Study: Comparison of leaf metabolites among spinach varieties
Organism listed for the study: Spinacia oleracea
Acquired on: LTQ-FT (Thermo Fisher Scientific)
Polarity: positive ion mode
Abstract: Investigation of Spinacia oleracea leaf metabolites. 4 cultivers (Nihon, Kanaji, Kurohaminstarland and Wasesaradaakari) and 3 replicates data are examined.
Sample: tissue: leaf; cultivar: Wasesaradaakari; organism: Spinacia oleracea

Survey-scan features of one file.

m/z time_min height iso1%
599.409 53.29 9.9e5 40
378.035 53.38 2.6e5 -
377.041 53.38 4.9e4 -
235.180 53.57 2.3e5 -
601.426 53.60 7.4e4 46
583.414 53.62 8.1e4 47
615.404 53.65 6.3e4 47
235.180 53.68 2.4e5 -
378.035 53.84 2.7e5 14
377.041 53.84 5.3e4 -
376.038 53.93 2.8e5 -
380.032 53.96 7.4e4 -
793.566 54.10 7.9e4 -
614.486 54.29 6.4e4 -
775.536 54.38 5.2e4 -
613.483 54.42 1.7e5 -
235.180 54.45 1.8e5 -
792.563 54.45 1.7e5 -
806.579 54.45 6.9e4 52
377.041 54.61 4.7e4 -
235.180 54.64 2.3e5 -
1123.678 54.74 1.2e5 68
376.038 54.78 3.0e5 -
236.184 54.98 5.2e4 -
379.038 55.05 5.4e4 -
540.612 55.08 1.4e5 8
378.035 55.14 4.7e5 13
609.263 55.14 4.8e4 -
236.184 55.17 5.1e4 -
376.038 55.33 5.6e5 16
235.180 55.33 2.9e5 19
235.181 55.52 2.7e5 -
378.035 55.67 4.5e5 -
378.035 55.95 5.3e5 -
235.180 55.95 3.1e5 -
380.033 55.95 1.5e5 -
540.616 55.95 6.1e4 -
376.038 56.01 5.7e5 -
236.184 56.04 5.9e4 -
236.184 56.16 5.1e4 -
376.038 56.28 5.4e5 -
236.184 56.31 5.2e4 -
235.180 56.46 2.9e5 10
378.035 56.54 4.6e5 -
236.184 56.54 6.2e4 -
235.180 56.85 2.6e5 -
